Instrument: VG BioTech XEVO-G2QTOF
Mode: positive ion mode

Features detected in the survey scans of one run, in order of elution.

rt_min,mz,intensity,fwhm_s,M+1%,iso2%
8.79,223.991,3.8e2,3,-,-
8.79,141.985,5.8e2,2,-,-
8.79,140.995,4.0e2,1,-,-
8.79,284.913,4.0e2,1,-,-
8.80,110.524,4.6e2,1,-,-
8.82,368.150,5.1e2,2,-,-
8.82,90.501,5.5e2,1,-,-
8.82,182.986,6.5e2,3,-,-
8.82,128.952,4.3e2,3,-,-
8.83,367.654,5.6e2,3,-,-
8.83,261.222,8.5e2,5,-,-
8.83,223.988,4.0e2,3,-,-
8.85,154.992,5.2e2,2,-,-
8.86,243.214,3.5e2,0,-,-
8.86,286.131,3.4e2,1,-,-
8.86,91.505,6.2e2,5,-,-
8.86,102.129,3.8e2,2,-,-
8.87,113.964,3.9e2,4,-,-
8.87,90.496,3.5e2,1,-,-
8.89,186.978,4.0e2,1,-,-
8.89,140.997,5.5e2,6,-,-
8.90,156.991,3.5e2,3,-,-
8.90,143.959,3.4e2,1,-,-
8.90,91.506,4.3e2,1,-,-
8.90,468.309,4.3e2,1,-,-
8.90,478.282,5.1e2,1,-,-
8.91,109.522,3.5e2,0,-,-
8.91,458.267,4.1e2,2,46,-
8.93,131.534,3.6e2,2,-,-
8.93,458.273,3.7e2,1,-,-
8.93,288.130,3.5e2,1,-,-
8.94,288.624,5.9e2,2,-,-
8.94,278.642,4.2e2,1,-,-
8.94,546.789,3.8e2,3,-,-
8.94,128.950,3.6e2,2,-,-
8.94,115.965,3.4e2,1,-,-
8.94,240.102,8.3e2,2,-,-
8.94,286.126,4.8e2,5,-,-
8.94,287.126,4.6e2,2,-,-
8.94,141.960,5.3e2,2,-,-
8.95,547.286,4.1e2,2,-,-
8.95,240.099,5.8e2,2,-,-
8.95,184.074,5.4e2,3,-,-
8.95,141.982,3.8e2,1,-,-
8.95,546.285,6.3e2,1,-,-
8.95,287.130,4.3e2,2,-,-
8.96,493.275,6.1e2,2,-,-
8.96,278.640,6.2e2,3,-,-
8.96,545.285,4.2e2,2,-,-
8.96,521.330,3.7e2,2,-,-
8.97,232.572,3.4e2,0,-,-
8.97,91.505,6.3e2,3,-,-
8.97,493.283,3.7e2,1,-,-
8.97,130.970,3.4e2,1,-,-
8.98,186.981,6.5e2,5,-,-
8.98,90.501,3.6e2,1,-,-
8.98,546.291,5.4e2,2,-,-
8.98,184.077,4.0e2,1,-,-
8.98,169.980,3.6e2,1,-,-
8.99,476.260,3.8e2,1,-,-
8.99,112.519,6.8e2,1,-,-
8.99,240.103,4.5e2,1,-,-
9.00,182.963,4.4e2,1,-,-
9.00,186.983,4.8e2,1,-,-
9.00,452.249,6.2e2,1,-,-
9.00,109.523,3.5e2,1,-,-
9.01,98.512,3.6e2,1,-,-
9.01,110.521,4.4e2,0,-,-
9.02,143.957,3.9e2,1,-,-
9.02,128.952,3.6e2,1,-,-
9.02,284.911,3.8e2,2,-,-
9.02,112.522,5.0e2,1,-,-
9.03,143.962,3.4e2,1,-,-
9.03,520.334,3.5e2,1,-,-
9.04,141.984,5.9e2,9,-,-
9.04,171.151,3.6e2,1,-,-
9.04,90.504,8.3e2,1,-,-
9.05,519.335,5.7e2,1,-,-
9.06,140.996,5.0e2,7,-,-
9.07,182.962,3.3e2,2,-,-
9.07,91.504,6.8e2,4,-,-
9.07,141.959,5.0e2,1,-,-
9.07,99.514,3.9e2,2,-,-
9.08,519.340,3.9e2,0,-,-
9.08,112.521,6.4e2,3,-,-
9.09,284.909,3.9e2,1,-,-
9.09,519.331,4.7e2,1,-,-
9.10,98.513,3.7e2,1,-,-
9.10,182.986,5.3e2,2,-,-
9.11,90.500,5.7e2,2,-,-
9.12,89.509,4.1e2,1,-,-
9.12,182.963,4.8e2,1,-,-
9.12,99.513,4.1e2,1,-,-
9.13,131.535,3.4e2,2,-,-
9.13,128.951,3.4e2,4,-,-
9.13,156.991,4.9e2,1,-,-
9.13,91.502,5.3e2,1,-,-
9.13,141.985,5.2e2,1,-,-
9.14,89.507,5.4e2,2,-,-
9.15,110.524,4.1e2,1,-,-
9.15,131.533,4.0e2,3,-,-
9.15,182.986,4.9e2,3,-,-
9.17,114.018,3.4e2,1,-,-
9.17,89.506,6.2e2,2,-,-
9.17,140.997,5.1e2,2,-,-
9.17,284.911,5.0e2,4,-,-
9.18,141.960,4.6e2,7,-,-
9.18,102.128,4.3e2,3,-,-
9.18,171.151,3.7e2,1,-,-
9.19,141.984,5.7e2,3,-,-
9.21,284.909,4.1e2,1,-,-
9.21,223.990,3.4e2,1,-,-
9.21,143.960,5.0e2,2,-,-
9.21,171.150,3.7e2,1,-,-
9.22,99.513,4.5e2,1,-,-
9.22,243.886,3.5e2,2,-,-
9.22,98.513,3.5e2,1,-,-
9.24,102.129,5.1e2,2,-,-
9.24,284.914,4.5e2,3,-,-
9.24,99.511,3.9e2,1,-,-
9.25,223.990,4.0e2,1,-,-
9.25,143.959,4.2e2,3,-,-
9.25,182.961,3.8e2,2,-,-
9.25,182.986,4.2e2,2,-,-
9.26,142.992,3.6e2,0,-,-
9.26,100.512,3.4e2,1,-,-
9.27,182.963,3.6e2,3,-,-
9.27,186.957,6.6e2,1,-,-
9.27,424.270,4.8e2,1,-,-
9.27,102.129,3.8e2,1,-,-
9.28,156.992,3.5e2,4,-,-
9.28,90.498,3.9e2,1,-,-
9.29,131.534,3.9e2,2,-,-
9.29,261.223,3.6e2,1,-,-
9.29,223.989,3.4e2,1,-,-
9.29,141.961,4.1e2,3,-,-
9.30,424.277,7.1e2,3,-,-
9.30,186.955,4.8e2,1,-,-
9.30,330.135,3.8e2,2,-,-
9.30,144.983,3.6e2,1,-,-
9.30,89.510,5.0e2,1,-,-
9.31,140.995,4.2e2,1,-,-
9.31,284.912,4.0e2,3,-,-
9.31,330.134,3.8e2,1,-,-
9.32,130.966,3.9e2,1,-,-
9.33,182.986,4.6e2,2,-,-
9.33,186.985,6.1e2,1,-,-
9.33,91.506,5.6e2,1,-,-
9.34,201.978,3.6e2,0,-,-
9.34,479.294,6.7e2,2,-,-
9.34,143.959,3.6e2,4,-,-
9.34,102.130,4.2e2,4,-,-
9.35,186.958,7.4e2,5,-,-
9.35,91.505,6.5e2,2,-,-
9.37,141.959,3.9e2,4,-,-
9.37,90.501,5.3e2,1,-,-
9.38,337.276,5.9e2,4,-,-
9.39,140.997,4.8e2,3,-,-
9.39,223.989,4.6e2,1,-,-
9.40,130.965,3.8e2,1,-,-
9.40,143.962,4.2e2,2,-,-
9.40,154.989,4.1e2,0,-,-
9.41,102.128,3.7e2,4,-,-
9.41,110.522,3.5e2,1,-,-
9.41,522.349,4.2e2,2,-,-
9.42,478.304,3.8e2,1,-,-
9.42,201.205,6.4e2,3,-,-
9.42,452.245,4.5e2,2,-,-
9.42,342.336,6.4e2,2,-,-
9.42,140.999,5.1e2,2,-,-
9.42,99.513,4.4e2,3,-,-
9.43,182.986,5.1e2,4,-,-
9.43,186.959,8.4e2,4,-,-
9.43,182.963,3.6e2,2,-,-
9.43,256.916,3.5e2,1,-,-
9.43,140.995,4.5e2,2,-,-
9.44,91.504,7.2e2,2,-,-
9.44,141.959,3.7e2,2,-,-
9.44,142.991,3.3e2,2,-,-
9.45,130.966,3.3e2,2,-,-
9.46,140.997,4.7e2,2,-,-
9.46,182.986,3.7e2,3,-,-
9.46,336.251,3.3e2,1,-,-
9.47,89.508,6.6e2,2,-,-
9.47,575.511,3.6e2,1,-,-
9.47,141.960,4.4e2,2,-,-
9.47,354.273,3.5e2,1,-,-
9.47,143.961,4.2e2,2,-,-
9.47,114.017,3.8e2,1,-,-
9.48,261.222,4.1e2,1,-,-
9.48,140.995,5.0e2,4,-,-
9.49,186.958,7.8e2,4,-,-
9.49,482.324,4.2e2,1,-,-
9.50,261.219,4.1e2,1,-,-
9.50,131.533,3.5e2,1,-,-
9.50,91.505,6.0e2,1,-,-
9.50,102.129,4.0e2,1,-,-
9.51,284.912,5.3e2,1,-,-
9.51,243.886,3.4e2,1,-,-
9.52,156.992,3.7e2,2,-,-
9.53,223.991,6.4e2,2,-,-
9.53,482.322,5.3e2,1,-,-
9.53,284.908,3.4e2,1,-,-
9.53,243.886,4.0e2,1,-,-
9.54,91.508,5.9e2,1,-,-
9.54,482.321,4.1e2,1,-,-
9.54,479.289,3.8e2,1,-,-
9.55,91.500,3.9e2,1,-,-
9.55,182.961,3.6e2,4,-,-
9.55,130.969,3.8e2,1,-,-
9.55,90.496,4.0e2,2,-,-
9.55,195.994,3.5e2,2,-,-
9.56,156.989,4.0e2,1,-,-
9.56,223.987,4.7e2,3,-,-
9.56,460.281,4.2e2,1,-,-
9.56,284.912,4.0e2,1,-,-
9.57,480.301,5.7e2,1,-,-
9.58,91.506,6.2e2,1,-,-
9.58,102.129,3.7e2,3,-,-
9.58,460.286,4.8e2,3,28,-
9.58,171.150,3.5e2,4,-,-
9.59,141.959,3.8e2,4,-,-
9.59,548.299,4.6e2,1,-,-
9.59,287.128,3.6e2,1,-,-
9.60,523.356,3.8e2,1,-,-
9.60,289.139,4.1e2,1,-,-
9.60,289.632,7.9e2,3,-,-
9.61,289.133,6.2e2,2,-,-
9.61,184.074,6.0e2,3,-,-
9.61,453.245,5.1e2,1,-,-
9.61,413.212,3.4e2,1,-,-
9.61,240.100,8.4e2,2,-,-
9.61,278.628,4.5e2,1,-,-
9.62,548.802,4.5e2,2,-,-
9.62,337.164,3.8e2,1,-,-
9.62,223.987,3.7e2,1,-,-
9.62,102.128,4.9e2,2,-,-
9.62,548.305,5.9e2,2,-,-
9.62,284.911,4.5e2,0,-,-
9.63,279.648,4.2e2,2,-,-
9.63,548.808,3.5e2,1,-,-
9.63,479.292,3.7e2,2,-,-
9.63,548.297,5.1e2,1,-,-
9.64,143.959,4.7e2,2,-,-
9.65,240.099,3.8e2,1,-,-
9.65,182.963,6.7e2,1,-,-
9.66,195.993,3.8e2,1,-,-
9.68,286.909,3.6e2,4,-,-
9.68,223.992,3.5e2,1,-,-
9.68,186.957,6.0e2,5,-,-
9.68,182.960,3.6e2,1,-,-
9.69,284.913,5.0e2,1,-,-
9.69,171.149,4.0e2,2,-,-
9.69,99.512,4.1e2,1,-,-
9.70,160.983,3.4e2,1,-,-
9.70,182.986,3.8e2,2,-,-
9.70,140.994,7.5e2,2,-,-
9.70,186.984,6.1e2,1,-,-
9.70,89.508,5.1e2,1,-,-
9.70,261.223,4.1e2,2,-,-
9.71,267.173,5.8e2,2,-,-
9.71,521.351,4.8e2,1,-,-
9.71,141.959,4.4e2,4,-,-
9.71,109.522,3.5e2,1,-,-
9.71,284.911,5.1e2,2,-,-
9.71,102.129,3.8e2,1,-,-
9.72,182.989,3.8e2,1,-,-
9.73,356.160,4.5e2,2,-,-
9.74,186.957,7.2e2,1,-,-
9.74,331.285,5.2e2,2,-,-
9.74,140.997,6.2e2,2,-,-
9.75,90.498,4.5e2,1,-,-
9.75,313.273,3.9e2,1,-,-
9.75,110.524,3.4e2,1,-,-
9.76,131.535,3.6e2,2,-,-
9.76,112.521,7.1e2,1,-,-
9.77,141.981,4.9e2,1,-,-
9.77,204.140,8.0e2,3,-,-
9.77,235.170,5.3e2,2,-,-
9.77,235.166,3.7e2,1,-,-
9.77,143.960,4.3e2,1,-,-
9.78,284.912,5.1e2,4,-,-
9.79,182.986,4.4e2,5,-,-
9.79,520.341,7.1e2,3,-,-
9.80,186.961,6.2e2,1,-,-
9.81,195.995,4.0e2,1,-,-
9.81,284.916,5.1e2,2,-,-
9.81,186.958,4.2e2,1,-,-
9.82,140.998,4.6e2,1,-,-
9.82,154.969,3.7e2,0,-,-
9.82,143.960,4.7e2,3,-,-
9.83,141.985,7.4e2,3,-,-
9.84,313.277,3.5e2,1,-,-
9.85,135.121,4.1e2,1,-,-
9.85,141.986,5.6e2,1,-,-
9.85,305.122,4.1e2,3,-,-
9.85,281.177,4.2e2,3,-,-
9.86,205.196,4.8e2,3,-,-
9.86,235.201,3.6e2,0,-,-
9.86,251.201,7.6e2,3,9,-
9.86,307.121,3.6e2,2,-,-
9.86,135.118,6.0e2,3,-,-
9.86,211.597,4.9e2,3,-,-
9.86,216.185,4.8e2,1,-,-
9.86,121.103,3.9e2,4,-,-
9.86,173.134,3.4e2,3,-,-
9.86,354.197,8.4e2,2,32,-
9.86,279.096,3.5e2,3,-,-
9.87,149.135,4.7e2,3,-,-
9.87,454.285,4.4e2,2,-,-
9.89,497.344,8.2e2,4,30,-
9.90,284.912,4.4e2,5,-,-
9.91,143.959,5.3e2,3,-,-
9.91,140.995,6.7e2,3,-,-
9.93,284.911,5.3e2,1,-,-
9.94,156.992,3.9e2,1,-,-
9.94,90.499,4.2e2,2,-,-
9.97,223.993,4.6e2,1,-,-
9.97,182.963,4.5e2,2,-,-
9.98,142.991,3.7e2,2,-,-
9.98,284.913,5.6e2,1,-,-
9.98,115.965,3.3e2,1,-,-
9.99,182.966,4.6e2,1,-,-
9.99,102.129,5.7e2,5,-,-
10.00,425.288,5.4e2,2,-,-
10.00,90.498,3.3e2,1,-,-
10.01,186.982,7.8e2,1,16,21
10.01,223.990,6.1e2,2,-,-
10.01,182.963,5.8e2,2,-,-
10.01,326.242,3.6e2,1,-,-
10.02,143.960,5.0e2,2,-,-
10.02,182.985,3.9e2,2,-,-
10.02,195.996,3.4e2,1,-,-
10.02,215.181,4.3e2,1,-,-
10.02,313.278,4.0e2,1,29,-
10.03,284.911,5.7e2,2,-,-
10.03,171.150,3.5e2,3,-,-
10.04,331.287,4.3e2,2,-,-
10.04,313.272,3.9e2,2,-,-
10.04,141.958,3.5e2,3,-,-
10.04,102.128,7.1e2,2,-,-
10.05,91.504,7.9e2,5,-,-
10.05,233.188,3.3e2,1,-,-
10.06,284.912,5.9e2,4,-,-
10.06,99.513,5.1e2,2,-,-
10.06,182.963,6.3e2,2,-,-
10.06,182.986,4.4e2,4,-,-
10.06,114.018,3.3e2,3,-,-
10.07,131.534,5.3e2,3,-,-
10.07,91.508,4.1e2,1,-,-
10.07,201.976,3.6e2,1,-,-
10.07,141.960,3.5e2,2,-,-
10.07,276.120,3.7e2,0,-,-
10.07,456.300,7.2e2,1,-,-
10.08,313.268,6.9e2,1,-,-
10.08,91.500,5.0e2,1,-,-
10.08,195.995,3.6e2,3,-,-
10.08,171.149,4.6e2,1,-,-
10.08,156.991,3.6e2,5,-,-
10.09,275.127,3.4e2,1,-,-
10.09,223.987,5.6e2,1,-,-
10.09,297.141,3.8e2,1,-,-
10.09,137.964,3.7e2,1,-,-
10.09,143.959,4.3e2,2,-,-
10.09,482.250,3.8e2,1,45,-
10.09,510.220,3.6e2,1,-,-
10.09,510.205,3.6e2,1,-,-
10.09,277.123,7.9e2,1,-,-
10.10,271.983,7.2e2,2,-,-
10.10,284.908,3.7e2,2,-,-
10.10,503.271,5.0e2,2,-,-
10.10,239.238,4.7e2,3,-,-
10.10,907.578,4.6e2,2,-,-
10.10,182.962,4.6e2,1,-,-
10.10,314.278,3.9e2,1,-,-
10.11,314.037,3.4e2,1,-,-
10.11,503.279,8.0e2,2,50,-
10.11,276.630,6.6e2,4,-,-
10.11,504.267,4.6e2,1,-,-
10.12,524.797,7.7e2,1,-,-
10.12,298.642,5.7e2,1,-,-
10.12,478.331,5.6e2,3,-,-
10.12,296.646,6.3e2,1,-,-
10.12,316.029,5.0e2,1,-,-
10.12,950.640,3.8e2,1,-,-
10.12,503.779,3.7e2,2,-,-
10.12,523.299,8.0e2,1,69,-
10.12,295.648,5.1e2,1,-,-
10.12,395.216,4.0e2,2,-,-
10.12,552.266,3.5e2,0,-,-
10.12,275.635,4.1e2,1,-,-
10.12,313.272,3.9e2,1,-,-
10.12,171.149,3.4e2,1,-,-
10.13,772.471,4.7e2,1,-,-
10.13,522.796,4.2e2,1,-,-
10.13,182.963,3.9e2,1,-,-
10.13,534.295,3.9e2,1,-,-
10.13,598.266,3.3e2,1,34,-
10.13,523.289,8.4e2,1,-,-
10.13,949.631,7.0e2,1,-,-
